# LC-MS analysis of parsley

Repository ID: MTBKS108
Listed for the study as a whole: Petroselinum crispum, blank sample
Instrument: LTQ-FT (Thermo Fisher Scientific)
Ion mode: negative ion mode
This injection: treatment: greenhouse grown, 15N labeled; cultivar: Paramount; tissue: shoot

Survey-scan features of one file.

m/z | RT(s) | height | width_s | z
442.0102 | 3432 | 2.3e4 | 22 | -
655.0986 | 3432 | 1.9e4 | 30 | -
581.5975 | 3434 | 6.7e4 | 29 | -
552.5200 | 3434 | 2.7e4 | 20 | -
1004.5665 | 3434 | 2.1e4 | 14 | -
789.3082 | 3434 | 1.9e4 | 14 | -
1137.2504 | 3436 | 3.2e4 | 20 | 1
1277.3227 | 3436 | 2.2e4 | 12 | 1
1169.1850 | 3438 | 3.1e4 | 16 | 1
1153.2225 | 3438 | 3.0e4 | 16 | 1
1207.2793 | 3438 | 2.7e4 | 24 | -
1191.3878 | 3438 | 2.1e4 | 20 | 1
675.1938 | 3440 | 3.0e4 | 15 | 1
1389.3757 | 3440 | 1.9e4 | 18 | 1
787.2454 | 3449 | 6.2e4 | 16 | 1
979.3252 | 3456 | 2.4e4 | 14 | 1
933.3191 | 3456 | 2.3e4 | 14 | 1
657.0551 | 3456 | 1.7e4 | 29 | -
572.1355 | 3458 | 8.0e4 | 17 | 2
1189.2682 | 3458 | 5.4e4 | 19 | 1
605.1514 | 3458 | 4.1e4 | 450 | 1
587.1409 | 3461 | 3.6e4 | 28 | 1
543.1514 | 3461 | 1.8e4 | 24 | 1
801.2034 | 3463 | 8.7e4 | 22 | 1
731.1827 | 3473 | 2.3e4 | 18 | 1
855.2352 | 3475 | 4.9e4 | 18 | 1
833.2505 | 3484 | 6.5e4 | 19 | 1
603.2393 | 3492 | 4.2e4 | 15 | 1
817.2556 | 3497 | 3.1e4 | 18 | 1
629.2450 | 3497 | 1.7e4 | 15 | 1
895.3023 | 3504 | 2.1e4 | 15 | 1
937.4415 | 3507 | 3.5e4 | 13 | 1
157.0452 | 3509 | 2.6e4 | 10 | 3
933.3187 | 3517 | 6.0e4 | 15 | 1
1205.3352 | 3517 | 3.6e4 | 15 | 1
357.1922 | 3517 | 2.2e4 | 18 | 1
244.4042 | 3519 | 3.1e4 | 12 | 3
665.2763 | 3519 | 2.9e4 | 17 | 1
587.1410 | 3522 | 2.0e4 | 20 | 1
366.6043 | 3522 | 1.8e4 | 17 | 2
857.2517 | 3529 | 4.7e4 | 15 | 1
903.3082 | 3529 | 3.3e4 | 25 | 1
963.3291 | 3529 | 2.3e4 | 15 | 1
669.3854 | 3540 | 2.8e4 | 18 | 1
949.3132 | 3540 | 1.9e4 | 18 | 1
673.3075 | 3542 | 2.3e4 | 15 | 1
1231.3508 | 3545 | 2.5e4 | 83 | 1
205.0606 | 3553 | 2.1e4 | 18 | 3
979.3239 | 3555 | 7.9e4 | 16 | 1
779.1821 | 3555 | 3.3e4 | 16 | 1
735.1925 | 3555 | 1.8e4 | 19 | 1
1087.3085 | 3561 | 3.1e4 | 111 | 1
857.2516 | 3566 | 2.3e4 | 24 | 1
763.2086 | 3574 | 2.0e4 | 18 | 1
1174.3112 | 3582 | 5.5e4 | 96 | 1
981.3040 | 3587 | 1.0e5 | 16 | 1
171.0492 | 3587 | 1.8e4 | 16 | 3
937.3138 | 3587 | 1.7e4 | 16 | 1
649.1409 | 3592 | 3.7e4 | 489 | -
611.0497 | 3592 | 2.7e4 | 16 | 1
925.4809 | 3603 | 2.3e4 | 13 | 1
737.3598 | 3606 | 3.1e4 | 13 | 1
857.2513 | 3611 | 2.1e4 | 19 | 1
1173.3074 | 3622 | 9.2e4 | 96 | -
647.2649 | 3636 | 8.7e4 | 17 | 1
799.2455 | 3647 | 1.7e4 | 33 | 1
564.1562 | 3655 | 2.1e4 | 28 | 1
651.1351 | 3669 | 5.6e4 | 17 | 1
933.3392 | 3689 | 2.9e4 | 20 | 1
793.4367 | 3704 | 6.6e4 | 14 | 1
855.3856 | 3712 | 7.1e4 | 14 | 1
557.2603 | 3736 | 3.5e4 | 17 | 1
1115.5012 | 3753 | 3.8e4 | 15 | 1
1035.4845 | 3803 | 8.6e4 | 24 | 1
269.0458 | 3806 | 3.7e4 | 27 | 1
761.2080 | 3833 | 3.6e4 | 36 | 1
795.2498 | 3836 | 1.9e4 | 24 | 1
926.4478 | 3854 | 1.9e4 | 18 | -
1005.4742 | 3857 | 1.0e5 | 33 | 1
703.1658 | 3859 | 7.3e4 | 27 | 1
1117.5278 | 3865 | 2.0e4 | 15 | 1
617.1663 | 3877 | 1.8e4 | 24 | 1
761.2076 | 3892 | 2.4e4 | 22 | 1
363.1814 | 3905 | 2.3e4 | 22 | 1
703.1656 | 3917 | 5.0e4 | 30 | 1
647.3280 | 3932 | 7.5e4 | 18 | 1
927.4306 | 3965 | 2.6e4 | 19 | 1
1017.4753 | 3987 | 5.5e4 | 31 | 1
859.2814 | 3990 | 3.7e4 | 19 | 1
703.1661 | 4021 | 1.8e4 | 21 | 1
929.4590 | 4027 | 2.4e4 | 15 | 1
803.4059 | 4033 | 4.4e4 | 43 | 1
955.4248 | 4036 | 2.5e4 | 18 | 1
883.4166 | 4055 | 2.4e4 | 19 | 1
989.4802 | 4061 | 4.0e4 | 22 | 1
695.3487 | 4152 | 2.9e4 | 15 | 1
955.4743 | 4161 | 4.4e4 | 16 | 1
613.3227 | 4204 | 4.8e4 | 52 | 1
551.2349 | 4220 | 4.0e4 | 18 | 1
955.4743 | 4235 | 3.5e4 | 16 | 1
649.3075 | 4241 | 3.1e4 | 19 | 1
923.3119 | 4294 | 7.3e4 | 19 | 1
397.1356 | 4321 | 2.8e4 | 18 | 1
240.4596 | 4325 | 4.1e4 | 18 | 3
360.6876 | 4325 | 2.3e4 | 18 | 2
360.6828 | 4325 | 2.0e4 | 21 | 2
711.3365 | 4325 | 2.0e4 | 18 | 1
251.0712 | 4389 | 2.3e4 | 11 | -
485.2756 | 4395 | 9.9e4 | 19 | 1
507.2966 | 4395 | 3.3e4 | 19 | 1
249.1863 | 4395 | 2.1e4 | 19 | 1
1017.5631 | 4397 | 2.1e4 | 16 | 1
737.3527 | 4403 | 8.0e4 | 15 | 1
675.3592 | 4405 | 2.6e4 | 20 | 1
721.3642 | 4408 | 6.5e4 | 20 | 1
854.1429 | 4410 | 1.7e4 | 18 | 1
503.1497 | 4413 | 4.4e4 | 23 | 1
1060.2156 | 4413 | 3.8e4 | 18 | 1
125.5357 | 4417 | 7.4e4 | 26 | -
125.5361 | 4417 | 5.1e4 | 23 | -
475.2595 | 4421 | 2.6e4 | 16 | 1
125.5364 | 4426 | 1.9e4 | 7 | -
220.1471 | 4441 | 2.9e4 | 17 | 1
221.1547 | 4446 | 4.8e4 | 15 | 1
236.1056 | 4448 | 6.5e4 | 15 | 1
587.3587 | 4451 | 6.6e4 | 18 | 1
221.1549 | 4451 | 5.0e4 | 23 | 1
220.1472 | 4451 | 2.8e4 | 20 | 1
531.2811 | 4463 | 2.4e4 | 19 | 1
236.1058 | 4463 | 1.8e4 | 16 | -
251.0716 | 4474 | 4.3e4 | 23 | 1
251.0716 | 4493 | 4.1e4 | 60 | -
563.3119 | 4520 | 5.2e4 | 21 | 1
251.0718 | 4541 | 2.3e4 | 20 | -
242.4178 | 4552 | 3.9e4 | 14 | 3
363.6248 | 4552 | 2.2e4 | 17 | 2
363.6200 | 4552 | 1.9e4 | 14 | 2
641.3541 | 4563 | 9.1e4 | 61 | 1
835.4378 | 4566 | 1.9e4 | 20 | 1
677.3750 | 4578 | 7.6e4 | 21 | 1
503.2912 | 4596 | 1.9e4 | 21 | 1
713.2591 | 4605 | 7.7e4 | 18 | 1
727.2386 | 4623 | 1.9e4 | 18 | 1
505.2806 | 4638 | 7.6e4 | 25 | 1
723.3800 | 4669 | 2.1e4 | 21 | 1
533.2966 | 4675 | 8.3e4 | 21 | 1
279.2332 | 4698 | 3.2e4 | 22 | 1
233.1313 | 4764 | 2.8e4 | 14 | 3
753.3002 | 4766 | 2.6e4 | 14 | 1
397.1355 | 4766 | 2.3e4 | 20 | 1
1131.6582 | 4772 | 3.7e4 | 17 | 1
159.0939 | 4775 | 1.8e4 | 11 | 3
955.5574 | 4778 | 2.5e4 | 17 | 1
279.2333 | 4778 | 1.9e4 | 23 | 1
483.2732 | 4792 | 1.8e4 | 112 | -
853.4222 | 4801 | 2.3e4 | 21 | 1
188.4455 | 4822 | 1.8e4 | 12 | -
505.3068 | 4831 | 4.5e4 | 23 | 1
188.4455 | 4831 | 2.0e4 | 17 | 3
513.3070 | 4863 | 6.6e4 | 20 | 1
277.2176 | 4866 | 2.1e4 | 20 | 1
699.3797 | 4878 | 9.1e4 | 21 | 1
653.3753 | 4878 | 4.4e4 | 21 | 1
188.4455 | 4914 | 4.0e4 | 19 | 3
1085.6574 | 4916 | 4.3e4 | 17 | 1
564.3309 | 4916 | 2.7e4 | 25 | -
282.6668 | 4916 | 2.3e4 | 22 | 2
282.6641 | 4916 | 1.8e4 | 17 | 2
282.6672 | 4922 | 2.0e4 | 16 | 2
486.2863 | 4930 | 2.7e4 | 105 | -
485.2826 | 4938 | 9.9e4 | 126 | -
559.3126 | 4938 | 2.1e4 | 22 | 1
515.1713 | 4941 | 2.0e4 | 16 | 1
783.4115 | 4957 | 2.1e4 | 57 | 1
655.3698 | 4965 | 2.2e4 | 20 | 1
143.7496 | 4977 | 3.3e4 | 13 | 3
531.1690 | 4979 | 3.3e4 | 19 | 1
215.6234 | 4982 | 2.5e4 | 25 | 2
215.6221 | 4982 | 1.8e4 | 18 | 2
143.7496 | 4984 | 4.2e4 | 20 | 3
863.4943 | 4984 | 2.4e4 | 20 | 1
215.6238 | 4989 | 2.5e4 | 17 | 2
553.2004 | 5004 | 2.3e4 | 10 | 1
255.2333 | 5010 | 2.1e4 | 24 | 1
907.5566 | 5012 | 4.6e4 | 16 | 1
151.0936 | 5012 | 2.5e4 | 18 | -
533.1819 | 5012 | 1.8e4 | 18 | 1
741.4056 | 5082 | 5.4e4 | 21 | 1
695.4007 | 5082 | 5.2e4 | 21 | 1
841.4948 | 5129 | 2.4e4 | 25 | 1
479.2912 | 5151 | 3.2e4 | 38 | 1
773.4325 | 5157 | 3.3e4 | 28 | 1
561.3280 | 5170 | 6.7e4 | 22 | 1
515.3229 | 5173 | 1.7e4 | 22 | 1
681.3854 | 5185 | 3.7e4 | 21 | 1
521.2656 | 5198 | 2.1e4 | 35 | 1
180.4452 | 5204 | 1.7e4 | 9 | 3
540.3311 | 5215 | 2.0e4 | 31 | -
481.3067 | 5218 | 9.7e4 | 31 | 1
1037.6572 | 5218 | 5.0e4 | 22 | 1
180.4452 | 5218 | 2.8e4 | 25 | 3
567.3435 | 5270 | 3.6e4 | 30 | 1
743.4864 | 5334 | 2.3e4 | 800 | -
685.3805 | 5359 | 3.8e4 | 25 | 1
459.2755 | 5374 | 2.0e4 | 25 | 1
567.3434 | 5384 | 6.3e4 | 43 | 1
483.2732 | 5417 | 2.1e4 | 158 | -
459.2755 | 5423 | 1.9e4 | 25 | 1
753.4064 | 5470 | 4.0e4 | 22 | 1
711.3962 | 5549 | 3.5e4 | 22 | 1
757.4377 | 5645 | 3.6e4 | 31 | 1
226.4730 | 5694 | 2.1e4 | 15 | -
226.4730 | 5708 | 3.2e4 | 29 | 3
339.7079 | 5708 | 1.8e4 | 37 | 2
447.2243 | 5714 | 3.0e4 | 40 | 1
715.3832 | 5717 | 6.2e4 | 40 | 1
1405.8301 | 5717 | 2.3e4 | 29 | 1
241.8090 | 5717 | 1.8e4 | 14 | 3
691.4062 | 5752 | 5.5e4 | 24 | 1
727.3828 | 5752 | 1.7e4 | 24 | 1
663.4272 | 5757 | 2.0e4 | 24 | 1
679.4063 | 5811 | 3.6e4 | 38 | 1
845.4849 | 5825 | 2.5e4 | 18 | 1
845.4844 | 5863 | 6.8e4 | 20 | 1
845.4845 | 5900 | 5.6e4 | 23 | 1
821.4693 | 5965 | 2.2e4 | 20 | 1
681.4217 | 5968 | 6.8e4 | 34 | 1
727.4270 | 5976 | 2.9e4 | 28 | 1
739.4272 | 6004 | 1.7e4 | 20 | 1
547.2708 | 6007 | 1.7e4 | 17 | 1
811.4406 | 6009 | 1.9e4 | 14 | 1
340.2412 | 6015 | 2.4e4 | 16 | 1
447.2521 | 6018 | 3.8e4 | 290 | 1
649.1415 | 6023 | 2.1e4 | 99 | -
709.4815 | 6025 | 4.3e4 | 234 | -
743.4144 | 6038 | 5.2e4 | 23 | 1
893.5120 | 6038 | 2.4e4 | 40 | 1
821.4693 | 6043 | 6.9e4 | 13 | 1
677.4064 | 6045 | 3.2e4 | 25 | 1
765.4430 | 6056 | 9.8e4 | 18 | 1
710.4851 | 6068 | 1.8e4 | 150 | -
937.6108 | 6081 | 1.7e4 | 48 | 1
821.4692 | 6091 | 3.0e4 | 13 | 1
761.4846 | 6096 | 1.8e4 | 13 | 1
519.3369 | 6101 | 2.0e4 | 239 | 1
453.2715 | 6103 | 2.7e4 | 239 | 1
409.3328 | 6103 | 1.9e4 | 15 | 1
407.2659 | 6106 | 4.0e4 | 165 | 1
963.6265 | 6113 | 2.2e4 | 45 | 1
871.5216 | 6124 | 2.1e4 | 13 | 1
725.4636 | 6126 | 5.8e4 | 25 | 1
807.4914 | 6134 | 2.2e4 | 20 | 1
805.4751 | 6139 | 5.2e4 | 13 | 1
759.4696 | 6139 | 2.9e4 | 13 | 1
847.5009 | 6154 | 7.3e4 | 25 | 1
609.2295 | 6162 | 1.8e4 | 13 | 1
709.4537 | 6162 | 1.8e4 | 23 | 1
755.4590 | 6164 | 2.2e4 | 23 | 1
407.2659 | 6182 | 3.5e4 | 13 | 1
687.5784 | 6184 | 5.2e4 | 232 | 1
411.3485 | 6184 | 2.8e4 | 15 | 1
1001.8688 | 6192 | 2.1e4 | 207 | -
999.8634 | 6210 | 9.1e4 | 207 | 1
680.9579 | 6215 | 1.8e4 | 164 | 1
407.2659 | 6217 | 3.7e4 | 74 | 1
727.4789 | 6228 | 3.1e4 | 26 | 1
430.9740 | 6228 | 2.7e4 | 74 | 1
953.8586 | 6233 | 3.2e4 | 202 | 1
707.4169 | 6235 | 2.6e4 | 21 | 1
645.4167 | 6235 | 2.3e4 | 13 | 1
661.4113 | 6241 | 3.8e4 | 21 | 1
835.5226 | 6254 | 2.0e4 | 18 | 1
1037.5094 | 6261 | 2.7e4 | 21 | 1
943.5194 | 6264 | 4.3e4 | 21 | 1
1021.5350 | 6264 | 3.3e4 | 21 | 1
317.8576 | 6264 | 2.0e4 | 18 | 3
907.5437 | 6266 | 3.8e4 | 26 | 1
677.5502 | 6295 | 2.4e4 | 59 | -
190.9288 | 6311 | 3.3e4 | 7 | -
605.1515 | 6311 | 2.1e4 | 11 | 1
190.9282 | 6314 | 3.2e4 | 12 | -
1465.9690 | 6314 | 1.8e4 | 7 | -
